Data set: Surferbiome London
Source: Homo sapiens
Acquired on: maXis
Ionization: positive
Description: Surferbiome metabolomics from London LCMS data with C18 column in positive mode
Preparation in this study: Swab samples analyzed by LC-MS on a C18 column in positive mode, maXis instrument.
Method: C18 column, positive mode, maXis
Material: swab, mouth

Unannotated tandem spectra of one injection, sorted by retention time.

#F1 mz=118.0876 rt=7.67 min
117.0350 14
117.1060 18
117.9620 17
118.0874 100
118.1236 32

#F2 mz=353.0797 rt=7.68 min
85.1006 17
89.0420 22
91.0642 23
106.9257 18
112.0885 28
116.0179 30
117.0759 25
123.1207 33
131.0915 28
184.0760 33
258.8874 17
286.1790 20
295.2814 28
305.2755 26
309.1848 28
313.3231 28
314.0695 24
330.3826 22
331.3002 56
332.3047 20
333.2723 24
335.1838 19
337.2433 33
349.3121 26
351.1797 17
351.2165 41
351.2884 100
353.0834 55

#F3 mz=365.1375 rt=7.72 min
87.0612 4
105.0370 2
139.0732 2
164.0762 3
185.8856 3
189.0100 2
202.2482 2
210.0886 3
223.1624 4
243.0897 4
244.1042 3
245.2298 3
256.0966 2
258.8429 4
269.8342 3
283.0437 3
291.2153 3
303.9990 2
333.7083 3
335.8178 3
335.9089 4
345.1491 3
347.3166 2
349.2271 3
363.1603 3
363.2189 2
363.2722 6
365.1379 100

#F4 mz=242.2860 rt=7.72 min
77.9709 7
97.9939 6
101.0598 13
113.1307 13
114.9585 10
126.1367 16
135.0795 14
139.0779 15
145.0842 14
151.1148 8
165.1346 11
181.1516 15
191.0488 11
199.1420 11
205.1193 10
207.0141 10
207.1371 13
225.1594 12
226.2285 7
227.1354 17
227.1653 14
242.2858 100

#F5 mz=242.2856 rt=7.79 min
85.1079 6
109.1033 7
160.9818 6
163.0718 11
163.1505 9
165.0809 6
177.0175 7
187.9019 4
193.0458 6
194.0940 7
201.9711 8
202.0191 5
207.1397 6
208.1480 4
209.1560 7
225.1025 5
225.1562 5
238.9909 6
242.2854 100

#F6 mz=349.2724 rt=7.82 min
102.1178 13
123.1210 11
134.0903 8
149.0596 14
172.1196 6
181.0875 8
186.0403 8
192.0641 12
224.0870 12
230.0298 15
245.1460 17
251.1299 8
264.2730 15
280.1918 10
289.1296 12
294.2186 11
307.2381 14
307.2764 11
312.2128 12
313.2745 11
321.2588 10
333.1714 13
333.2258 10
333.3018 10
334.2971 7
347.1785 11
347.2095 16
349.2715 100

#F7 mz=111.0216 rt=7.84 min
89.0008 23
97.0104 100
98.0091 32
100.0152 35
101.0138 36
109.0214 33
111.0220 63

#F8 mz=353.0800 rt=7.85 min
79.0541 27
83.0863 39
99.0634 27
108.0821 27
111.1204 29
131.0916 37
165.1678 38
166.9610 28
173.1511 30
184.0939 31
185.0436 32
203.8542 32
215.1873 27
232.0994 31
295.0884 29
301.2946 28
306.0160 26
307.1925 33
313.2862 43
321.9072 30
331.3007 100
331.3484 33
333.1964 29
334.3053 29
335.3334 28
349.3125 29
350.8337 25
351.2102 44

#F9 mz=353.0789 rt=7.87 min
95.0159 26
95.0876 27
97.1005 25
99.0660 32
113.0798 24
133.1066 30
135.0816 42
175.1367 35
182.0836 37
182.1507 25
193.1645 25
199.0072 28
237.2301 24
238.0698 26
252.0437 25
291.2997 27
295.2794 25
297.2570 23
306.2209 23
313.2999 29
331.3046 87
331.3481 23
332.9348 26
334.2892 26
337.3126 31
351.2156 100
351.2844 45
353.0778 27

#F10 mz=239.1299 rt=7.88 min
97.1006 13
105.0359 36
109.1034 16
112.0802 16
117.0916 26
133.0949 6
136.1281 16
145.9859 12
149.0157 11
163.0764 100
163.2066 7
164.0783 20
164.1806 4
166.9071 4
181.1301 10
186.9767 12
201.1810 12
203.1085 7
208.2515 15
221.1594 11
225.9356 13
226.1508 13

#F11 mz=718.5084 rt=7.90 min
108.0842 27
132.0790 37
133.0853 33
149.0609 91
150.0665 30
155.1069 29
163.1126 28
166.0888 27
187.1562 32
229.1170 29
257.1379 56
261.1122 65
265.1784 50
268.7349 32
288.1938 31
337.1026 100
353.0714 27
410.3514 29
431.1534 27
463.2866 31
495.4500 30
505.3395 30
533.4525 32
602.2640 37
647.8856 32
715.4725 49
716.5508 29
718.5163 94

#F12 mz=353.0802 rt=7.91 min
77.0084 34
88.0507 28
89.0618 33
95.0838 27
101.0426 24
113.0788 28
117.0779 31
123.1142 27
143.8513 28
151.1148 26
189.1330 27
199.1925 33
211.0924 24
231.1223 25
233.2000 26
234.2029 41
241.2120 29
245.0772 30
309.2271 35
313.2883 24
313.3129 24
331.3017 100
331.3557 31
332.3116 43
333.1855 42
343.8171 25
351.2103 89
351.2916 26

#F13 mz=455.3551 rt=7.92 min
93.0709 17
107.0883 39
109.1025 21
111.1226 18
121.1036 26
123.1179 38
135.1199 28
137.1335 29
171.1192 24
177.1261 21
189.1248 22
191.1782 20
197.1330 22
199.1492 18
203.1495 17
203.1782 23
217.1609 26
241.2027 17
247.1730 27
278.1953 19
325.3224 19
377.3176 20
378.3319 17
395.3359 29
396.3329 23
437.3409 18
453.3311 18
455.3526 100

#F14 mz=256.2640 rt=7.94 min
98.0981 14
105.0338 20
117.0930 18
123.1145 17
125.0204 13
125.1472 15
163.0786 76
164.0733 19
176.2248 15
181.1779 16
184.9649 17
191.9920 13
193.1147 11
195.1421 13
196.0039 13
205.1246 13
213.1128 20
220.1432 22
230.1540 15
233.1146 16
233.9926 14
238.2230 21
239.1279 25
239.2305 15
240.1240 16
240.2061 20
241.1436 17
256.2647 100

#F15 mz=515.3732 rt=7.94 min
107.0856 27
111.1161 21
122.0795 25
125.1005 24
135.0816 23
139.1104 24
149.0640 28
155.0670 24
177.0887 22
177.1655 22
187.1561 28
188.1525 22
189.1694 30
205.1587 23
232.1293 29
247.1663 41
254.1371 28
255.1680 23
307.1571 21
357.3229 23
395.3278 27
397.2885 25
437.3514 26
483.3730 32
498.3737 22
509.8260 24
513.3166 33
515.3724 100

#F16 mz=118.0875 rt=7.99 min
90.0598 10
101.0638 10
118.0877 100

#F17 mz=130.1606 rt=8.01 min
86.1049 4
90.0410 6
97.0086 6
111.0200 8
111.0347 6
116.9664 1
125.9649 5
130.1606 100

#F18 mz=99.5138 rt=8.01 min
97.0103 43
99.5118 100

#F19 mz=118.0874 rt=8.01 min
100.0731 10
118.0882 100

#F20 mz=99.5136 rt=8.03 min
74.9379 47
88.0031 75
89.0027 100
97.0109 84

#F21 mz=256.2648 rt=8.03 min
89.0628 3
98.1002 11
108.9685 6
133.0907 11
153.1277 6
158.9856 8
159.0783 10
163.0781 18
164.0795 12
164.1552 8
177.1314 8
189.9998 8
192.0309 11
196.7871 12
201.8865 12
209.0813 3
210.1232 8
213.8916 11
215.0386 8
220.1407 7
221.2008 8
231.9087 6
233.9018 9
238.1836 3
238.2573 8
239.1441 10
253.8999 9
256.2653 100

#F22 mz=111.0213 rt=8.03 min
88.0041 72
91.0112 83
97.0139 100
98.0136 88
106.0110 81

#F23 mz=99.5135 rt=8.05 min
80.9476 80
89.0008 92
97.0116 72
98.0076 100

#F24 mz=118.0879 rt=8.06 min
101.0597 27
102.0534 22
118.0876 100

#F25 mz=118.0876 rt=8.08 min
100.0928 18
113.9652 9
115.9666 19
118.0876 100

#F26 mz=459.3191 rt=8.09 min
76.0467 7
119.0827 7
139.0801 8
149.0617 8
162.1264 8
173.0987 8
187.1370 8
191.1833 7
203.1112 9
221.1651 7
223.0968 10
225.0488 7
233.0795 13
241.1840 8
250.1287 9
261.1114 10
303.1986 7
338.1164 7
345.2780 9
347.1792 7
365.3224 8
369.3152 10
423.3855 10
439.1812 9
456.9626 7
457.3210 16
457.3549 10
459.3188 100

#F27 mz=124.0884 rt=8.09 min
123.0392 7
123.0568 14
123.0987 20
123.9670 17
124.0400 22
124.0901 100
124.1115 20

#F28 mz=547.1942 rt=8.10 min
93.0861 4
125.0628 4
233.0805 12
234.0779 4
236.0865 3
300.9908 3
337.1071 100
338.1089 30
339.1161 6
365.1286 3
545.3940 3

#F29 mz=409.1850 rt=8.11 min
85.1006 4
95.0856 4
97.1044 5
116.0534 25
118.0475 4
125.1339 4
156.1905 4
162.0377 4
164.1499 4
170.8983 4
172.1168 100
172.1386 12
173.1202 14
174.1122 13
186.1375 4
192.0114 4
199.1502 4
204.0890 20
206.1000 4
237.1475 4
241.1407 4
258.0500 4
264.9969 5
274.0594 3
314.0273 4
343.0910 4
349.3531 4
392.3240 4

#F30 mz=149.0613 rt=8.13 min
91.0548 7
98.9645 3
105.0337 20
106.0479 6
114.9201 7
116.9712 7
141.0328 1
149.0610 100
